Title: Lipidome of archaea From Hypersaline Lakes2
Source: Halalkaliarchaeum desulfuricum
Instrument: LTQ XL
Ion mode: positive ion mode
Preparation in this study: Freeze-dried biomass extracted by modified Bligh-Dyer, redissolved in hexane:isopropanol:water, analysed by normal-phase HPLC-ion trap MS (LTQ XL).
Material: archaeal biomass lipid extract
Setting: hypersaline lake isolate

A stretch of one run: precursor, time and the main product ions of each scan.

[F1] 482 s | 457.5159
455.3690 <44>; 441.3164 <13>; 440.4077 <49>; 439.4695 <100>
438.4041 <47>; 437.3967 <31>; 422.1974 <8>; 421.2863 <31>
399.4266 <8>; 367.4090 <8>; 359.4441 <8>; 357.3291 <16>
339.2436 <8>; 331.1884 <11>; 329.2507 <18>; 328.4059 <7>
311.2279 <8>; 229.0701 <14>

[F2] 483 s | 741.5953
739.5264 <19>; 724.7101 <22>; 723.6069 <100>; 706.6974 <11>
705.6674 <46>; 687.6288 <27>; 683.6287 <7>; 682.6063 <8>
669.6434 <8>; 665.6218 <8>; 649.6339 <6>; 581.4786 <19>
563.5298 <11>; 529.4046 <10>; 517.4951 <7>; 511.5086 <8>
369.3668 <6>; 225.2577 <15>

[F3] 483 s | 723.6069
706.6848 <17>; 705.5732 <100>; 688.7086 <5>; 687.5540 <30>
581.5287 <7>; 567.5557 <6>; 563.5912 <13>; 545.5264 <6>
511.4045 <8>; 493.4698 <4>

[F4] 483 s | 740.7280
723.5894 <100>; 721.5978 <12>; 705.6203 <36>; 687.5851 <24>
683.7144 <5>; 682.6331 <8>; 681.7487 <5>; 669.8250 <7>
649.6509 <5>; 581.6146 <19>; 563.5136 <11>; 545.4382 <5>
529.5730 <9>; 517.4470 <7>; 511.4019 <8>; 493.4539 <5>
451.4832 <5>; 225.1611 <13>

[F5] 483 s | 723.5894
705.6652 <100>; 703.5206 <11>; 687.5716 <36>; 581.6635 <5>
567.7143 <4>; 563.5500 <19>; 511.3998 <6>

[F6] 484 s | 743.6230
725.6095 <12>; 724.6589 <61>; 723.6595 <100>; 707.6209 <7>
706.6302 <26>; 705.6703 <51>; 688.6052 <16>; 687.5469 <31>
683.5598 <11>; 582.5374 <9>; 581.4448 <19>; 563.5089 <16>
545.6783 <9>; 529.4982 <10>; 517.5231 <8>; 511.5181 <9>
451.5375 <7>; 225.2088 <17>

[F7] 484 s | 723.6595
707.7857 <8>; 706.5953 <48>; 705.6868 <100>; 688.7153 <10>
687.5815 <32>; 669.7332 <5>; 582.4058 <4>; 581.4268 <5>
564.5920 <6>; 563.6870 <10>; 545.4666 <5>; 511.5344 <10>
493.4148 <7>

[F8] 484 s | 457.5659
455.5375 <100>; 441.3428 <30>; 440.4694 <60>; 439.3863 <66>
438.5162 <70>; 437.4813 <46>; 421.4288 <28>; 405.0352 <12>
403.6690 <12>; 398.3767 <9>; 395.8222 <12>; 387.4640 <8>
339.3570 <15>; 317.1081 <12>; 249.2823 <8>; 229.2810 <16>
211.1241 <13>; 195.2193 <9>

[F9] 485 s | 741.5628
739.5565 <14>; 724.6699 <24>; 723.5416 <100>; 706.7570 <10>
705.6453 <49>; 687.6273 <26>; 683.5731 <8>; 669.5657 <7>
665.6561 <6>; 649.6142 <6>; 581.4942 <22>; 563.4924 <12>
545.6040 <8>; 529.4496 <9>; 517.5079 <8>; 511.4709 <8>
225.2842 <16>; 209.0718 <5>

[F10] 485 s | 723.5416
706.6899 <14>; 705.5643 <100>; 687.6125 <28>; 581.4870 <9>
563.5154 <10>; 511.4116 <9>

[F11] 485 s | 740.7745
723.7062 <100>; 722.7512 <7>; 721.6436 <11>; 705.5545 <56>
687.6328 <29>; 683.7387 <7>; 682.5640 <8>; 681.5496 <5>
669.6381 <6>; 649.6044 <6>; 581.5281 <20>; 563.4882 <14>
545.3563 <7>; 529.6230 <7>; 511.5555 <7>; 493.3699 <7>
421.5123 <5>; 225.2564 <12>

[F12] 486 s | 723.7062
705.5156 <100>; 703.6312 <11>; 687.7435 <34>; 669.7285 <4>
563.5308 <10>; 549.6075 <4>; 539.5171 <5>; 511.3238 <8>
493.4144 <5>
